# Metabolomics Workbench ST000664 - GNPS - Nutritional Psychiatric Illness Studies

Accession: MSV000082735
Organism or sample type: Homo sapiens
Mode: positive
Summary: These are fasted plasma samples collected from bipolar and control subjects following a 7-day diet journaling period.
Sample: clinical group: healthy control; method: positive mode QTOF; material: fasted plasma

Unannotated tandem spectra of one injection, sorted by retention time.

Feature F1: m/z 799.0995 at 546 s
Mass;rel. int.
217.019;58.6
393.037;3.1
411.047;100.0
587.060;5.4
605.075;32.8
799.102;18.6

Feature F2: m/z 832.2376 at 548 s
Mass;rel. int.
184.073;3.4
221.086;5.2
281.052;9.5
341.014;3.2
355.070;22.7
429.088;4.6
503.108;3.4
577.127;3.6
596.597;4.2
832.237;100.0

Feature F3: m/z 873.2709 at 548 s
Mass;rel. int.
59.062;5.7
184.072;4.4
195.035;8.5
573.484;3.6
575.497;3.8
649.546;2.7
674.642;4.9
769.542;3.0
856.760;2.4
873.264;100.0

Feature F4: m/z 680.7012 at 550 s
Mass;rel. int.
59.063;12.7
369.350;21.7
439.209;4.4
495.266;18.6
551.331;20.0
607.393;27.5
621.041;5.2
645.551;7.3
663.446;100.0
680.699;67.3

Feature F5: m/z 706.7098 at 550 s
Mass;rel. int.
339.293;15.1
369.359;33.0
407.345;11.2
629.547;14.1
647.556;25.0
648.552;14.9
671.606;22.9
686.651;12.2
689.593;12.7
706.709;100.0

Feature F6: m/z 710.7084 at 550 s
Mass;rel. int.
59.064;11.0
411.352;2.2
439.385;2.1
493.421;3.8
521.442;3.3
521.466;2.9
605.635;2.2
623.658;3.0
652.647;3.4
710.709;100.0

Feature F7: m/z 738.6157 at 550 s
Mass;rel. int.
100.114;50.8
338.243;30.0
580.527;83.8
678.531;17.9
679.574;46.9
680.551;22.4
680.580;87.8
703.548;70.8
703.577;69.8
721.593;100.0

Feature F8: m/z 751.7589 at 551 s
Mass;rel. int.
264.269;13.1
628.620;5.5
634.630;17.3
634.660;7.9
646.646;66.7
652.659;100.0
664.652;13.2
664.687;13.4
734.575;9.4
751.765;13.4

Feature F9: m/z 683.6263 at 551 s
Mass;rel. int.
59.063;31.8
368.336;3.5
369.343;6.6
370.355;2.8
648.563;3.2
648.597;5.3
666.426;2.9
666.451;2.6
666.473;4.2
683.620;100.0

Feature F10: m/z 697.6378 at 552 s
Mass;rel. int.
59.063;44.3
339.290;18.2
369.354;16.6
370.347;16.6
580.545;37.1
582.541;93.5
582.561;11.7
652.647;12.6
662.606;100.0
679.680;14.5

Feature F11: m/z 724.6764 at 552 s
Mass;rel. int.
59.063;33.0
100.112;100.0
323.229;19.0
324.233;7.6
370.355;11.3
371.363;10.9
425.378;7.8
608.485;9.3
664.514;14.4
664.549;19.2

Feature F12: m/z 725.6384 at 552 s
Mass;rel. int.
59.063;11.0
100.113;7.7
101.117;1.7
195.036;1.7
324.234;2.6
542.489;1.4
665.515;2.9
666.466;3.9
723.316;1.1
725.643;100.0

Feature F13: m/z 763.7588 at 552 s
Mass;rel. int.
59.063;4.6
184.073;10.8
185.078;3.6
264.268;17.9
282.279;3.9
628.621;4.2
646.648;100.0
647.576;3.6
664.659;28.5
763.751;23.0

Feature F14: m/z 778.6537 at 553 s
Mass;rel. int.
221.048;15.0
237.043;3.8
473.335;16.2
489.317;3.1
491.342;6.9
725.619;3.9
743.617;73.6
760.662;4.0
761.628;13.1
778.659;100.0

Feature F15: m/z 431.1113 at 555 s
Mass;rel. int.
116.968;17.9
134.978;3.9
152.989;2.8
195.036;74.4
237.083;100.0
431.111;8.2

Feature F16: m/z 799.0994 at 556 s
Mass;rel. int.
217.018;62.5
393.035;3.2
411.047;100.0
587.060;3.1
605.074;28.0
799.100;18.5

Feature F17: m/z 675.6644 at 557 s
Mass;rel. int.
360.350;46.1
638.576;5.9
640.620;100.0
641.689;11.7
642.062;10.5
642.280;22.0
642.476;17.9
642.668;12.7
658.633;6.8
675.654;10.5

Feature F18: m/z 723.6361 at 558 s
Mass;rel. int.
59.064;10.7
323.224;3.1
608.573;6.4
636.669;10.5
663.415;3.0
663.445;4.1
663.518;11.1
664.637;3.0
665.656;6.7
723.635;100.0

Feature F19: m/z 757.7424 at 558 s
Mass;rel. int.
83.088;2.5
100.114;43.1
337.242;7.9
338.246;6.2
355.252;1.5
398.294;1.2
675.587;24.9
696.587;1.8
697.577;24.0
757.740;100.0

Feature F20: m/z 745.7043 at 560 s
Mass;rel. int.
70.067;1.1
88.077;25.7
184.067;1.0
313.290;0.6
604.526;1.6
680.608;0.9
685.390;0.7
712.556;0.7
743.318;1.6
745.708;100.0

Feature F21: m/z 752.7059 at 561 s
Mass;rel. int.
83.086;1.5
100.114;21.2
324.231;1.3
351.258;1.5
352.262;1.3
369.344;1.8
692.530;2.9
692.560;7.2
750.293;1.1
752.701;100.0

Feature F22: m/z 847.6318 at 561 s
Mass;rel. int.
116.968;4.8
195.037;100.0
680.614;4.7
847.637;36.2

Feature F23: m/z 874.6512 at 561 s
Mass;rel. int.
195.037;2.9
217.019;50.8
601.517;2.0
680.618;100.0
874.646;97.1

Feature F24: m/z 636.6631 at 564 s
Mass;rel. int.
268.299;21.7
286.309;4.6
339.296;0.7
368.389;8.4
616.656;0.9
618.652;31.5
619.618;1.5
636.663;100.0

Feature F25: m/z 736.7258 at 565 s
Mass;rel. int.
179.001;2.4
431.283;2.9
437.360;24.4
463.376;29.8
549.485;8.4
577.515;100.0
637.665;5.6
701.574;9.9
719.595;3.7
736.718;12.5

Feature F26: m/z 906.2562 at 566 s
Mass;rel. int.
207.030;0.9
221.085;3.6
281.048;3.0
295.107;1.5
341.020;4.7
355.073;11.6
415.032;0.9
429.087;19.8
503.102;1.3
906.254;100.0

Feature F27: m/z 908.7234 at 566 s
Mass;rel. int.
337.274;2.0
573.484;2.8
597.483;42.7
599.502;38.3
611.468;3.1
613.473;2.5
623.500;1.9
873.695;1.7
891.703;15.9
908.728;100.0

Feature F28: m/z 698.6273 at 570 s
Mass;rel. int.
341.305;100.0
397.330;2.4
607.563;9.4
681.601;11.6
698.622;66.4

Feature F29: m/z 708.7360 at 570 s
Mass;rel. int.
59.063;12.8
313.300;4.7
369.350;23.2
393.353;7.7
435.418;3.6
593.501;6.2
673.585;9.0
673.628;3.4
691.631;3.5
708.730;100.0

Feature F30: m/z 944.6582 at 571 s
Mass;rel. int.
341.302;19.0
359.317;43.8
471.224;13.9
483.378;16.7
483.402;6.7
553.303;14.7
569.331;100.0
597.437;7.0
909.777;9.1
927.627;13.4

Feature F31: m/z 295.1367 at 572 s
Mass;rel. int.
114.953;2.1
116.968;54.8
134.979;7.1
152.987;2.1
195.036;100.0
196.040;3.6
237.084;99.4
277.217;3.2

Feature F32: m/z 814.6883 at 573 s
Mass;rel. int.
184.072;2.4
517.420;13.6
519.439;17.9
521.454;3.9
543.437;3.3
571.465;2.5
597.484;11.7
599.502;7.1
797.659;10.3
814.685;100.0

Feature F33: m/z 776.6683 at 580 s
Mass;rel. int.
264.269;12.5
477.387;4.4
479.404;10.6
502.497;13.0
503.411;13.9
505.423;7.6
575.501;52.4
716.455;4.1
758.730;56.9
776.671;100.0

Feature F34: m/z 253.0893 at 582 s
Mass;rel. int.
59.063;42.7
88.938;3.3
114.953;3.1
116.969;75.1
134.979;6.1
152.989;3.2
195.037;100.0
253.089;11.4

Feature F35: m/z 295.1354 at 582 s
Mass;rel. int.
116.969;57.4
134.980;6.4
152.990;2.6
195.036;96.2
196.041;4.5
237.083;100.0
295.135;2.7

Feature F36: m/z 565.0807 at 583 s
Mass;rel. int.
116.968;3.3
195.035;30.7
268.948;3.2
310.997;5.2
329.008;12.7
371.054;100.0
565.079;7.3

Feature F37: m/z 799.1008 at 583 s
Mass;rel. int.
217.018;59.1
393.037;2.2
411.046;100.0
587.061;5.0
605.072;31.9
799.102;16.5

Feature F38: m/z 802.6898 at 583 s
Mass;rel. int.
184.076;2.5
264.268;8.7
481.423;3.0
502.499;6.8
503.409;6.3
505.424;7.5
522.517;5.3
601.514;18.0
784.750;43.8
802.686;100.0

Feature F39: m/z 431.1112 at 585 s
Mass;rel. int.
116.967;16.6
134.980;2.3
195.036;64.3
237.083;100.0
431.111;11.0

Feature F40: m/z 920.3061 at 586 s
Mass;rel. int.
207.030;8.1
221.085;20.1
281.051;7.8
295.102;12.6
369.122;21.4
603.558;6.8
620.523;7.6
860.593;6.8
885.812;9.1
920.315;100.0

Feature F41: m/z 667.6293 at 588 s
Mass;rel. int.
59.063;54.9
195.033;34.1
237.080;25.0
368.335;36.4
369.352;58.8
370.361;97.2
489.866;18.0
649.615;20.7
650.595;27.6
667.630;100.0

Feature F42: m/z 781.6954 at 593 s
Mass;rel. int.
481.434;5.4
576.504;4.0
579.527;5.7
580.539;4.2
598.489;7.4
721.476;4.2
722.473;5.2
746.620;13.0
771.631;4.7
781.689;100.0

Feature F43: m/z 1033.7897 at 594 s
Mass;rel. int.
195.032;14.2
797.635;17.0
797.672;43.0
938.534;13.0
948.710;12.0
973.666;7.1
973.720;16.0
975.716;6.6
1000.779;6.7
1033.783;100.0

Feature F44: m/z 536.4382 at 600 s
Mass;rel. int.
171.120;4.7
177.169;2.9
197.128;3.1
255.213;4.7
267.214;3.0
281.048;6.7
415.037;3.5
444.372;31.7
519.140;3.4
536.437;100.0

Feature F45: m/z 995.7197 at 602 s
Mass;rel. int.
195.035;21.9
339.287;4.3
647.505;4.1
648.502;11.3
649.515;56.5
650.521;100.0
695.510;4.6
696.505;12.8
949.716;3.9
978.760;17.1

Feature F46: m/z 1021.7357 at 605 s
Mass;rel. int.
116.970;5.0
195.036;100.0
699.549;2.5
875.677;2.0
875.710;2.6
875.736;2.1
900.716;2.8
1004.752;3.2
1021.733;78.7

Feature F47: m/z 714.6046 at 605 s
Mass;rel. int.
147.117;2.7
161.131;3.7
201.164;3.1
257.232;2.5
367.335;13.1
369.349;100.0
385.344;11.3
551.489;3.7
697.654;3.4
714.598;51.2

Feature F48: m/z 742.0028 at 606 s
Mass;rel. int.
341.301;3.3
342.308;2.2
439.409;1.9
440.411;3.0
440.441;1.3
577.849;32.6
659.928;9.4
706.676;44.8
739.680;1.8
742.002;100.0

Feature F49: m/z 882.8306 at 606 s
Mass;rel. int.
299.259;10.6
549.488;11.4
561.486;100.0
563.502;85.8
583.471;18.4
585.487;29.2
609.484;13.5
623.501;47.4
864.813;42.6
865.719;64.0

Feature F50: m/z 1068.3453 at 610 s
Mass;rel. int.
147.065;0.8
207.031;2.4
221.084;10.3
281.049;3.7
295.103;10.2
355.072;1.3
369.122;10.0
443.138;1.6
1051.305;2.7
1068.340;100.0

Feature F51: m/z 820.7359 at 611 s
Mass;rel. int.
263.237;6.9
521.452;90.6
523.467;90.6
547.467;100.0
549.484;68.8
575.499;97.9
577.514;40.0
603.531;40.9
803.708;13.1
820.730;62.6

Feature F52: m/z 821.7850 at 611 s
Mass;rel. int.
521.454;56.4
522.457;79.8
523.469;61.1
524.472;86.7
547.469;66.7
548.472;100.0
549.485;31.6
550.489;57.1
575.501;57.6
576.504;97.3

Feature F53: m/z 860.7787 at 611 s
Mass;rel. int.
561.477;77.9
562.487;78.2
563.490;100.0
564.506;43.8
565.506;48.4
600.506;51.4
601.510;89.7
602.520;52.8
603.525;69.5
843.732;67.3

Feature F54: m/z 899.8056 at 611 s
Mass;rel. int.
576.503;58.3
577.507;84.3
578.512;64.7
599.493;32.7
600.498;47.6
601.509;45.9
602.514;46.6
603.527;30.4
604.531;27.2
882.747;100.0

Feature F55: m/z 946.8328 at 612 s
Mass;rel. int.
311.237;7.6
339.289;10.5
599.500;11.2
601.515;100.0
623.501;10.9
625.517;47.6
647.502;39.3
649.517;33.5
673.515;8.2
929.755;37.7

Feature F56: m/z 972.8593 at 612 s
Mass;rel. int.
599.500;14.4
625.515;75.8
627.530;60.3
649.519;18.8
651.529;100.0
653.546;18.8
673.515;44.3
675.530;16.7
699.525;15.6
955.770;76.8

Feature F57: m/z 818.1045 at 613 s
Mass;rel. int.
252.269;24.2
518.496;6.0
518.531;100.0
518.568;5.5
519.449;8.0
520.549;20.3
545.479;6.2
601.507;4.3
800.761;15.6
800.796;4.4

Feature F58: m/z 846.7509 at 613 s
Mass;rel. int.
263.237;13.4
547.467;89.0
549.482;100.0
573.483;84.5
575.497;80.8
577.514;18.1
601.513;93.0
603.529;15.7
829.723;47.9
846.745;62.6

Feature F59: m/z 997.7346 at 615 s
Mass;rel. int.
195.036;100.0
649.517;22.9
650.516;51.1
651.534;47.1
652.536;97.0
697.516;7.7
698.524;11.3
877.722;10.7
937.744;15.4
980.773;26.0

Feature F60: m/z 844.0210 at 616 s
Mass;rel. int.
184.087;28.1
250.253;43.6
520.540;23.6
523.485;31.6
544.549;100.0
544.569;20.1
546.541;44.4
573.488;56.6
604.529;25.4
826.837;74.4

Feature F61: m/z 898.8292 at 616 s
Mass;rel. int.
263.237;9.1
337.274;5.9
339.289;6.6
577.509;6.8
579.524;5.9
599.498;89.7
601.513;100.0
603.529;23.1
863.744;11.4
881.752;77.5

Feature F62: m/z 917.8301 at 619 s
Mass;rel. int.
100.113;6.2
601.515;18.7
602.519;40.2
603.529;10.0
604.538;23.2
605.545;44.5
606.549;100.0
856.743;6.1
899.855;12.6
900.774;31.0

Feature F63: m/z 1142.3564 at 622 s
Mass;rel. int.
207.033;2.3
221.085;11.3
237.086;5.5
281.051;4.5
295.103;11.7
369.124;10.4
443.138;1.8
980.760;4.9
1125.323;2.3
1142.364;100.0

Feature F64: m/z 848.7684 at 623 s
Mass;rel. int.
265.253;8.5
549.482;100.0
551.021;10.6
551.501;32.5
575.498;90.3
577.513;70.6
603.528;73.2
831.740;19.9
846.050;6.6
848.761;50.9

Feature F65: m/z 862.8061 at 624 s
Mass;rel. int.
562.486;68.9
563.493;100.0
564.502;69.7
565.506;78.9
577.508;26.5
589.511;31.4
602.519;46.6
603.521;81.0
604.535;30.6
605.537;43.0

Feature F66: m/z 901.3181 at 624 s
Mass;rel. int.
577.513;36.0
578.520;90.4
579.523;100.0
580.523;29.1
596.858;24.6
600.505;26.6
601.509;41.6
627.524;39.2
883.762;33.9
901.311;57.7

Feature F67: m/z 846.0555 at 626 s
Mass;rel. int.
546.578;55.1
547.475;100.0
548.464;51.8
549.490;79.5
573.502;60.0
575.498;77.8
600.521;36.1
827.686;55.1
828.791;55.2
828.823;59.4

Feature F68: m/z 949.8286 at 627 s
Mass;rel. int.
603.535;55.4
604.535;100.0
627.537;26.3
628.532;72.6
647.502;11.3
648.504;27.5
649.520;11.9
650.519;24.4
930.757;12.0
932.774;48.7

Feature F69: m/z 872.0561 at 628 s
Mass;rel. int.
551.499;34.2
572.573;36.8
573.485;31.4
574.587;33.9
575.500;100.0
578.533;27.0
598.490;28.2
599.496;75.3
854.727;51.6
855.736;34.7

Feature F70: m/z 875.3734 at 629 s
Mass;rel. int.
575.499;98.8
576.503;60.0
577.514;90.2
578.518;55.6
601.514;100.0
602.519;64.0
603.533;15.6
604.534;13.2
857.755;10.6
858.758;21.0

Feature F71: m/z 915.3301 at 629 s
Mass;rel. int.
59.063;2.0
609.864;11.1
610.870;83.3
611.877;87.2
612.883;60.7
613.889;25.3
614.892;3.9
912.395;2.6
915.326;100.0

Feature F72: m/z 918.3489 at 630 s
Mass;rel. int.
611.905;6.2
612.882;35.7
613.887;100.0
614.896;36.1
615.514;5.7
615.894;5.5
915.398;4.2
918.343;68.3

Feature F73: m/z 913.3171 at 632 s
Mass;rel. int.
591.533;6.3
608.861;29.9
609.867;36.2
610.873;31.1
611.880;21.1
612.882;12.4
613.887;5.7
894.855;10.0
895.864;6.9
913.319;100.0

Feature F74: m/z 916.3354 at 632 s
Mass;rel. int.
610.871;11.0
611.878;79.4
612.885;74.5
613.891;35.4
614.896;4.9
913.389;1.8
916.335;100.0

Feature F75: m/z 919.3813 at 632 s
Mass;rel. int.
612.886;7.5
613.891;68.4
614.893;100.0
615.898;9.7

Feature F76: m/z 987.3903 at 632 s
Mass;rel. int.
88.077;4.6
195.035;2.3
905.755;100.0
923.297;3.6
987.380;74.2

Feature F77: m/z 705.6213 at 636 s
Mass;rel. int.
59.063;22.6
147.120;8.2
161.133;13.1
184.070;20.5
229.197;12.4
243.212;10.8
247.237;14.6
273.261;11.8
287.271;18.1
369.353;100.0

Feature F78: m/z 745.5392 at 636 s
Mass;rel. int.
125.005;5.6
184.079;6.9
195.040;10.6
317.178;38.2
319.191;6.8
369.351;13.4
509.301;5.7
685.959;6.6
745.532;100.0

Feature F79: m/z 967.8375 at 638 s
Mass;rel. int.
59.063;5.6
882.754;19.5
885.767;0.6
907.776;0.7
950.841;0.8
967.835;100.0

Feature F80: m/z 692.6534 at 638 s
Mass;rel. int.
147.118;2.5
161.132;3.0
369.351;46.2
370.355;100.0
371.358;69.6
675.596;2.7

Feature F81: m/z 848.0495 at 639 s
Mass;rel. int.
369.352;100.0
370.362;61.5
547.466;69.4
548.467;34.7
549.485;93.9
550.477;60.1
574.471;58.2
576.517;64.8
830.744;70.0
830.829;97.2

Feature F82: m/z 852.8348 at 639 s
Mass;rel. int.
550.489;2.6
551.501;22.7
552.505;59.2
553.508;60.9
577.517;28.4
578.520;89.5
579.523;100.0
607.558;3.0
835.762;3.6
850.053;2.6

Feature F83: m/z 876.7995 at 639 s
Mass;rel. int.
265.253;11.0
575.501;20.1
577.513;94.8
578.528;9.2
579.089;11.7
603.528;100.0
605.142;9.7
605.529;11.1
859.770;26.1
876.791;52.0

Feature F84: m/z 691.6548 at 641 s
Mass;rel. int.
135.117;2.2
147.118;3.4
161.134;3.8
175.149;2.0
243.212;2.3
369.352;82.6
370.355;100.0
674.590;2.8

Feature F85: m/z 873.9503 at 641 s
Mass;rel. int.
370.354;15.8
574.493;33.2
574.592;46.5
575.502;57.5
576.506;100.0
578.524;28.5
599.502;28.1
600.507;78.3
856.749;33.0
856.849;17.4

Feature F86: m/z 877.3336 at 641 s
Mass;rel. int.
265.253;4.8
575.501;9.1
576.506;7.7
577.514;100.0
578.518;58.8
579.531;7.9
580.534;6.4
603.530;75.3
604.535;49.6
860.772;6.0

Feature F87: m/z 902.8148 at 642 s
Mass;rel. int.
265.253;7.5
575.501;9.2
577.516;14.4
601.514;56.8
603.529;100.0
605.141;9.8
605.543;47.4
629.548;22.3
885.784;32.3
902.806;61.2

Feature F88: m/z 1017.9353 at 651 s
Mass;rel. int.
369.351;43.8
649.576;1.6
737.690;2.5
883.764;4.1
910.788;4.6
935.792;3.8
957.733;3.2
957.771;1.8
1000.839;2.5
1017.928;100.0

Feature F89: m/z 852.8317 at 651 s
Mass;rel. int.
551.501;73.2
579.531;100.0
607.563;4.3

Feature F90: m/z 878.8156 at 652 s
Mass;rel. int.
239.237;3.7
265.253;5.3
551.501;12.5
577.513;98.6
578.523;4.4
579.528;91.4
605.544;100.0
861.787;8.3
875.997;6.5
878.806;65.4

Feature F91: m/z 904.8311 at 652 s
Mass;rel. int.
265.252;7.2
577.514;36.0
603.528;74.8
605.543;100.0
607.158;8.9
607.547;11.1
631.561;38.6
887.800;18.1
901.925;6.5
904.821;56.6

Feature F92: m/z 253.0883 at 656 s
Mass;rel. int.
59.063;39.5
88.937;2.6
114.952;2.3
116.969;72.1
134.979;6.8
152.991;2.8
193.002;3.1
195.037;100.0
253.092;10.0

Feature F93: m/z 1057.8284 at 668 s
Mass;rel. int.
195.036;49.5
712.627;2.7
758.729;2.9
784.742;3.4
963.836;8.6
997.493;2.7
997.764;3.5
1040.940;3.3
1040.998;7.0
1057.843;100.0

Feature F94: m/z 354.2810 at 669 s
Mass;rel. int.
59.053;8.9
101.096;5.0
103.076;57.9
148.891;4.3
163.132;5.2
175.134;38.0
337.244;3.8
337.261;6.9
337.297;5.4
354.283;100.0

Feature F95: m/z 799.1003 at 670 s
Mass;rel. int.
217.018;56.8
393.030;3.3
411.044;100.0
587.060;4.9
605.073;34.7
799.093;16.4

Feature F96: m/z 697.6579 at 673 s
Mass;rel. int.
59.063;92.3
195.032;32.7
329.253;21.3
397.374;11.7
398.396;29.2
580.519;14.1
581.533;14.1
582.519;41.4
582.550;100.0
680.409;61.1

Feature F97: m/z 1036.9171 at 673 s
Mass;rel. int.
577.514;14.8
577.554;1.8
607.568;1.4
951.834;2.0
1003.787;2.8
1019.851;1.4
1019.881;9.4
1019.938;2.3
1033.592;1.4
1036.922;100.0

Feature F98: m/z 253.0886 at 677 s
Mass;rel. int.
59.064;42.4
88.938;3.0
114.953;3.5
116.969;77.8
134.979;5.4
152.990;2.7
195.037;100.0
253.089;13.2

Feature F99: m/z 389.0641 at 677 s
Mass;rel. int.
116.969;29.2
134.980;4.6
195.036;100.0
371.053;21.2
389.065;6.2

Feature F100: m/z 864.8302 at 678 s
Mass;rel. int.
563.542;15.3
565.553;62.2
577.520;20.7
591.568;100.0
593.583;8.9
605.546;2.2
619.598;5.7
647.630;3.9
847.812;14.7
864.822;66.8
